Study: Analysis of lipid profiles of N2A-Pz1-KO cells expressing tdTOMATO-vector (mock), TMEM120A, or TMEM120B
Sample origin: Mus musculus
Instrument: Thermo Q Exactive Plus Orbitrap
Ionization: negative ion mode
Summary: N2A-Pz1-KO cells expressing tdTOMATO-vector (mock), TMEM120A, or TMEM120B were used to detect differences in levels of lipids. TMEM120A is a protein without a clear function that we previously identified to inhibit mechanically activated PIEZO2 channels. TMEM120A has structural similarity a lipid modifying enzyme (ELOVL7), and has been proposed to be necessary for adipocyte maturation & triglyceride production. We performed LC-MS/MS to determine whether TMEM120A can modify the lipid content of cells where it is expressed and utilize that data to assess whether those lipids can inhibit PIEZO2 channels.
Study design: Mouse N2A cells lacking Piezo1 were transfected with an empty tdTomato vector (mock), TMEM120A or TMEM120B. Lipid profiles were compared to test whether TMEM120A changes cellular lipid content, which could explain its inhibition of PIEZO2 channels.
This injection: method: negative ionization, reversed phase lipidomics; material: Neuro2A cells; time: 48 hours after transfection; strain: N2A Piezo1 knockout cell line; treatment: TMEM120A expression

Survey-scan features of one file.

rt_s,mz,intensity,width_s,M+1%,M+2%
849,824.5757,1.4e5,5,-,-
849,834.5646,1.1e5,12,-,-
849,700.5457,8.8e4,19,-,-
849,908.3576,7.2e4,4,-,-
849,580.3959,6.6e4,11,-,-
849,810.5299,6.0e4,5,-,-
849,880.6462,2.2e5,12,-,-
849,555.3841,7.6e4,11,-,-
849,931.6375,6.8e4,3,-,-
849,877.5797,6.2e4,7,-,-
850,819.6328,3.7e5,17,-,-
850,600.4926,2.4e5,9,-,-
850,832.6636,9.4e4,6,-,-
850,890.5881,8.2e4,5,-,-
850,882.3331,6.8e4,26,-,-
850,602.5092,1.4e5,10,-,-
850,810.5644,1.2e5,12,-,-
850,555.5357,1.2e5,11,-,-
850,947.6629,7.7e4,8,-,-
850,204.9402,7.1e4,24,-,-
851,627.5315,3.8e5,11,35,-
851,452.4550,3.7e5,13,25,-
851,875.6168,1.0e5,14,-,-
851,788.9772,7.2e4,29,-,-
851,686.5711,6.4e4,4,-,-
851,835.5336,6.0e4,7,-,-
851,753.5836,4.8e4,6,-,-
852,1081.3184,3.7e5,12,-,-
852,579.3934,1.7e5,18,-,-
852,643.4958,9.8e4,10,-,-
852,797.5822,9.7e4,9,-,-
852,716.5605,4.0e5,11,45,14
852,954.6455,2.7e5,12,59,27
852,827.5625,2.7e5,12,34,-
852,782.5711,2.5e5,11,45,-
852,831.6604,2.1e5,12,-,-
852,848.3488,9.9e4,12,-,-
852,775.5524,6.7e4,4,-,-
852,270.2519,5.6e4,22,-,-
852,933.7013,5.0e4,4,-,-
853,934.6557,1.7e5,7,49,-
853,834.6238,1.5e5,8,-,-
853,481.4258,1.4e5,9,-,-
853,807.5522,8.7e4,9,-,-
853,830.5938,8.3e4,10,-,-
853,876.5762,7.2e4,15,-,-
853,340.3299,5.4e4,6,-,-
853,857.6783,3.2e5,17,56,-
853,773.5822,1.6e5,10,-,-
853,862.6477,1.1e5,13,-,-
853,887.5677,7.2e4,16,-,-
853,677.6831,7.2e4,11,-,-
853,277.1443,6.2e4,5,-,-
854,859.6466,2.8e5,8,-,-
854,626.5280,2.0e5,8,-,-
854,653.5470,1.6e5,10,-,-
854,844.6465,1.6e5,18,61,-
854,876.6190,1.2e5,2,-,-
854,1023.2784,1.2e5,13,-,-
854,786.5309,6.6e4,19,-,-
854,880.6098,6.5e4,12,-,-
854,313.1645,6.1e4,8,-,-
854,1191.7819,5.8e4,8,-,-
854,226.0576,9.3e4,34,-,-
854,783.5910,6.6e4,11,-,-
855,699.5426,1.8e5,17,-,-
855,922.6566,1.7e5,12,63,-
855,647.5732,7.2e4,6,-,-
855,241.1445,6.7e4,17,-,-
855,289.0311,6.0e4,17,-,-
855,599.5002,5.6e4,15,-,-
855,888.6339,3.1e5,12,60,-
855,705.6777,2.3e5,9,55,-
855,555.4419,1.8e5,11,48,-
855,868.6467,1.7e5,13,-,-
855,601.4598,1.4e5,8,55,-
855,669.5111,1.2e5,10,55,-
855,754.6225,1.1e5,17,-,-
855,886.5561,4.7e4,11,-,-
856,782.5872,1.3e5,8,-,-
856,628.4794,8.3e4,12,-,-
856,615.4630,5.1e4,3,-,-
856,687.5216,6.8e4,8,-,-
857,1094.2483,3.7e5,9,38,34
857,857.6502,2.9e5,13,-,-
857,1121.2669,2.8e5,10,37,-
857,638.5727,2.1e5,20,51,-
857,852.5772,1.4e5,12,61,-
857,625.5799,8.2e4,9,-,-
857,682.9309,6.4e4,4,-,-
857,1030.7430,6.0e4,11,-,-
857,236.9712,5.7e4,5,-,-
857,946.3374,3.5e5,12,44,-
857,759.5793,2.6e5,9,-,-
857,820.5872,2.1e5,10,65,-
857,758.5729,2.0e5,13,-,-
857,599.5284,1.6e5,8,-,-
857,627.4760,1.1e5,9,-,-
857,729.6192,7.4e4,7,-,-
857,804.5766,6.8e4,3,-,-
857,594.9627,5.3e4,5,-,-
858,465.4674,3.7e5,17,-,-
858,915.6525,3.6e5,15,-,-
858,756.5839,2.2e5,7,-,-
858,699.5216,1.7e5,9,-,-
858,695.5478,5.8e4,3,-,-
858,340.3300,4.9e4,3,-,-
858,805.5982,4.6e4,6,-,-
858,705.5648,3.1e5,12,27,-
858,809.6049,2.5e5,15,-,-
858,725.5367,1.6e5,12,-,-
858,803.6024,8.0e4,9,-,-
859,861.6450,3.7e5,16,-,-
859,760.5833,1.1e5,10,-,-
859,869.6507,1.0e5,10,-,-
859,695.5285,1.0e5,12,42,-
859,896.6681,7.5e4,14,-,-
859,555.4265,5.5e4,6,-,-
859,808.6021,2.8e5,14,-,-
859,848.6875,9.8e4,9,-,-
859,717.5813,9.1e4,14,-,-
859,533.9999,7.7e4,62,-,-
859,682.4291,7.5e4,3,-,-
859,417.3220,4.7e4,7,-,-
860,626.5478,3.2e5,11,37,-
860,742.5760,1.7e5,11,47,-
860,1180.3061,1.3e5,10,-,-
860,527.3949,1.1e5,13,-,-
860,313.0783,8.6e4,20,-,-
860,810.5994,8.2e4,17,-,-
860,654.4947,7.0e4,12,-,-
860,888.6631,6.4e4,12,-,-
860,890.6395,5.0e4,6,-,-
860,901.6005,4.8e4,3,-,-
860,1031.7470,4.7e4,3,-,-
860,895.6649,2.1e5,13,-,-
860,916.6551,1.2e5,12,-,-
860,836.6590,9.8e4,11,-,-
861,908.6982,2.5e5,13,67,-
861,1120.2986,1.7e5,10,-,-
861,927.6800,1.4e5,10,-,-
861,825.6048,1.0e5,11,56,-
861,613.5052,6.2e4,6,-,-
861,538.5200,5.6e4,5,-,-
861,538.4916,5.1e4,8,-,-
861,781.5968,3.4e5,13,23,-
861,835.6196,3.0e5,16,47,15
861,850.6487,2.1e5,12,22,-
861,653.5265,1.6e5,11,-,-
861,798.5944,1.4e5,9,-,-
861,466.4708,1.3e5,16,-,-
861,784.5877,1.0e5,16,61,-
861,810.6076,8.6e4,15,-,-
861,568.5310,7.2e4,9,-,-
861,1181.3094,6.9e4,9,-,-
861,600.5319,6.6e4,9,-,-
861,389.2891,6.1e4,26,-,-
861,743.5969,5.8e4,10,-,-
862,887.6598,1.5e5,17,-,-
862,735.5784,7.8e4,10,-,-
862,690.5725,7.6e4,9,-,-
862,495.4415,4.7e4,6,-,-
862,813.5838,1.8e5,14,-,-
862,537.4883,1.2e5,13,-,-
862,702.6054,5.5e4,3,-,-
863,894.6616,3.2e5,15,-,-
863,675.6674,2.1e5,10,46,-
863,882.6609,1.6e5,12,60,-
863,611.5732,8.4e4,9,-,-
863,648.5709,8.0e4,10,-,-
863,804.5939,7.1e4,8,-,-
863,821.6327,7.1e4,10,-,-
863,713.5370,7.0e4,10,-,-
863,836.5819,6.4e4,12,-,-
863,647.4657,6.1e4,19,-,-
863,840.5791,6.0e4,10,-,-
863,557.4786,8.7e4,10,-,-
863,760.5161,5.7e4,7,-,-
863,298.1562,4.8e4,9,-,-
864,609.9020,9.4e4,61,-,-
864,768.5932,7.9e4,12,-,-
864,940.6663,7.7e4,15,-,-
864,492.8886,6.7e4,10,-,-
864,253.1445,4.9e4,12,-,-
864,910.7052,4.8e4,6,-,-
864,886.6566,2.5e5,17,-,-
864,820.6459,1.5e5,17,-,-
864,645.5580,7.0e4,9,-,-
865,812.5807,3.5e5,14,-,-
865,953.6981,2.1e5,16,62,-
865,936.6717,2.0e5,16,-,-
865,651.9485,1.1e5,226,-,-
865,583.4940,6.4e4,9,-,-
865,569.5529,6.2e4,10,-,-
865,255.1602,5.6e4,9,-,-
865,873.0750,5.4e4,7,107,-
865,837.6272,5.2e4,3,-,-
865,509.4572,5.2e4,11,-,-
866,639.5205,1.6e5,16,-,-
866,847.6489,1.1e5,12,-,-
866,1046.3287,8.4e4,11,-,-
866,928.6837,7.0e4,9,-,-
866,704.5118,7.0e4,9,-,-
866,654.5946,2.7e5,10,-,-
866,851.6170,1.4e5,9,-,-
866,679.5440,8.8e4,9,-,-
866,431.0477,7.1e4,24,-,-
866,233.1030,4.7e4,4,-,-
867,878.6348,1.0e5,15,-,-
867,999.5732,8.0e4,9,-,-
867,455.4104,7.7e4,8,-,-
867,821.6489,7.6e4,16,-,-
867,785.6098,6.4e4,5,-,-
867,622.5201,5.6e4,9,-,-
867,459.4024,4.9e4,5,-,-
867,758.5990,3.0e5,8,-,-
867,934.7131,2.1e5,15,-,-
867,460.3299,7.0e4,20,-,-
868,877.6660,2.5e5,12,-,-
868,957.6648,2.2e5,13,34,-
868,933.7085,1.5e5,14,-,-
868,478.3956,7.2e4,8,-,-
868,897.7095,5.3e4,7,-,-
868,457.4068,2.2e5,9,30,-
868,1032.7595,1.5e5,12,68,-
868,501.4134,1.0e5,9,-,-
868,636.5935,7.9e4,10,-,-
868,797.6437,5.8e4,8,-,-
868,910.6566,5.6e4,4,-,-
868,456.4107,5.3e4,5,-,-
868,765.5293,4.6e4,5,-,-
869,850.6141,1.7e5,13,-,-
869,856.6920,8.5e4,10,-,-
869,699.5792,8.0e4,12,-,-
869,431.3659,7.7e4,10,-,-
869,746.5723,7.6e4,8,-,-
869,488.3822,5.2e4,4,-,-
869,941.6697,4.7e4,9,-,-
869,956.6612,3.7e5,13,-,-
869,671.5266,3.5e5,10,-,-
869,604.4792,1.3e5,8,-,-
869,908.6773,1.1e5,12,48,-
869,423.4117,8.5e4,10,-,-
869,690.5540,8.4e4,14,-,-
869,592.5665,6.3e4,8,-,-
869,701.5697,5.1e4,5,-,-
869,749.5963,5.0e4,6,-,-
870,665.5361,1.5e5,16,62,-
870,583.5669,7.8e4,12,-,-
870,885.6814,7.6e4,14,-,-
870,640.5239,7.3e4,12,-,-
870,503.4078,7.3e4,7,-,-
870,664.5881,6.6e4,18,-,-
870,852.6139,5.7e4,12,-,-
870,477.3923,2.3e5,9,-,-
870,689.5374,1.8e5,15,54,-
870,480.4864,1.5e5,16,-,-
870,924.6722,1.2e5,16,64,-
870,239.0597,1.2e5,63,-,-
870,345.2816,1.1e5,47,-,-
870,983.6803,1.1e5,8,-,-
870,317.2503,1.0e5,28,-,-
870,663.5334,9.1e4,11,-,-
870,1129.5936,8.6e4,11,-,-
870,631.5445,6.3e4,9,-,-
870,417.3219,5.7e4,11,-,-
870,315.2539,4.9e4,8,-,-
871,744.5910,2.6e5,10,50,-
871,672.5302,1.4e5,10,-,-
871,903.6816,1.2e5,13,-,-
871,937.6749,1.1e5,12,-,-
871,880.6096,1.0e5,17,-,-
871,839.6015,6.9e4,8,-,-
871,1034.7659,6.9e4,8,-,-
871,836.5477,5.6e4,6,-,-
871,217.0030,5.3e4,19,-,-
871,860.6975,3.5e5,12,-,-
871,603.4757,2.3e5,9,-,-
871,877.6321,2.2e5,15,-,-
871,1011.7663,9.0e4,13,68,-
871,605.4725,8.4e4,10,-,-
872,496.4368,2.7e5,10,33,-
872,747.7240,1.6e5,9,55,-
872,982.6765,1.6e5,12,-,-
872,674.5030,1.1e5,11,-,-
872,854.5930,7.7e4,11,-,-
872,492.8887,5.9e4,14,-,-
872,443.0661,5.6e4,4,-,-
872,680.6117,2.6e5,10,22,-
872,682.5852,1.6e5,10,-,-
872,903.6470,1.0e5,10,47,-
872,670.5308,9.9e4,9,-,-
872,540.4629,8.8e4,9,-,-
872,690.6054,7.2e4,17,-,-
872,764.5469,5.9e4,18,-,-
872,719.7294,4.7e4,6,-,-
873,822.6028,3.5e5,11,53,-
873,715.5528,2.9e5,11,-,-
873,477.4674,2.4e5,13,-,-
873,889.6759,9.6e4,17,-,-
873,962.6898,9.6e4,11,-,-
873,767.6412,8.2e4,9,-,-
873,709.6014,6.3e4,8,-,-
873,682.5725,6.3e4,5,-,-
873,852.6374,4.9e4,5,-,-
873,227.0540,1.5e5,34,-,-
873,884.6778,1.3e5,13,-,-
873,950.6909,1.2e5,10,-,-
873,740.6201,1.1e5,11,-,-
873,785.6092,6.8e4,7,-,-
873,290.9688,6.3e4,11,-,-
873,941.6981,5.9e4,4,-,-
873,881.6127,5.6e4,8,-,-
873,804.5798,5.6e4,15,-,-
874,654.5588,2.4e5,11,-,-
874,876.6283,9.8e4,11,-,-
874,838.5981,9.5e4,12,-,-
874,885.7092,8.1e4,13,-,-
874,857.6959,5.8e4,8,-,-
874,1037.7815,5.2e4,9,94,-
874,926.6877,3.3e5,15,-,-
874,716.5558,1.5e5,9,-,-
874,700.5179,1.4e5,10,-,-
874,696.5482,1.3e5,10,-,-
874,962.7851,1.2e5,10,54,-
874,766.6381,1.2e5,10,-,-
874,737.5944,1.0e5,14,-,-
874,861.7007,1.0e5,11,-,-
874,478.4708,8.7e4,15,-,-
874,917.6685,8.2e4,12,-,-
874,810.6174,7.7e4,16,-,-
874,495.5054,7.5e4,13,-,-
874,683.5859,6.7e4,9,-,-
874,522.4524,6.4e4,9,-,-
874,289.0306,5.4e4,19,-,-
875,680.5765,3.4e5,8,-,-
875,847.6655,1.6e5,21,-,-
875,874.0823,1.4e5,7,86,-
875,896.6778,1.1e5,13,63,-
875,232.9754,5.6e4,35,-,-
875,782.6096,3.2e5,10,54,-
875,708.5988,2.1e5,11,-,-
875,787.6111,1.6e5,8,52,-
875,811.6215,6.5e4,18,-,-
875,886.7128,6.2e4,6,-,-
875,741.6240,6.0e4,8,-,-
876,204.9403,4.8e4,9,-,-
876,836.6697,3.3e5,12,23,-
876,927.6917,1.9e5,13,-,-
876,923.6961,1.0e5,11,-,-
876,285.9997,5.7e4,6,-,-
877,888.6728,2.1e5,16,-,-
877,683.5314,1.3e5,11,-,-
877,837.6382,1.2e5,12,-,-
877,685.5429,9.4e4,10,-,-
877,669.5787,9.1e4,12,-,-
877,864.6562,6.9e4,11,-,-
877,724.6470,6.3e4,12,-,-
877,505.4986,5.3e4,13,-,-
877,297.2798,5.2e4,8,-,-
877,846.6623,3.3e5,18,-,-
877,655.5073,3.2e5,12,-,-
877,723.5594,2.8e5,11,54,-
877,848.6208,2.5e5,10,65,-
877,747.5592,1.7e5,10,52,-
877,916.6653,1.4e5,12,-,-
877,914.6878,1.3e5,16,-,-
877,722.5632,1.0e5,8,-,-
877,654.5782,8.1e4,10,-,-
877,201.0255,5.1e4,5,-,-
877,750.5355,4.9e4,3,-,-
878,666.6039,3.4e5,15,48,-
878,717.7136,1.7e5,10,-,-
878,922.6928,1.5e5,11,-,-
878,447.4206,1.1e5,10,-,-
878,726.5332,8.5e4,9,-,-
878,523.4517,7.1e4,9,-,-
878,768.6748,4.7e4,6,-,-
878,927.6101,2.6e5,10,42,-
878,657.5030,1.1e5,9,-,-
878,435.4206,9.9e4,10,-,-
878,933.7264,5.9e4,4,-,-
879,651.6045,3.5e5,10,-,-
879,409.4050,3.4e5,12,35,-
879,955.7137,2.8e5,12,-,-
879,706.5276,2.5e5,9,43,-
879,942.6823,1.9e5,12,73,-
879,1031.5819,1.5e5,9,-,-
879,641.5365,1.2e5,11,-,-
879,239.1289,1.1e5,165,-,-
879,565.5202,9.6e4,18,-,-
879,668.5749,7.6e4,9,-,-
879,431.0477,5.0e4,3,-,-
880,1043.5986,3.0e5,11,50,-
880,733.5960,1.9e5,13,36,-
880,765.5698,1.9e5,9,-,-
880,936.7284,1.9e5,14,43,-
880,763.6118,8.7e4,15,-,-
880,930.5843,6.4e4,8,-,-
880,443.0664,5.1e4,6,-,-
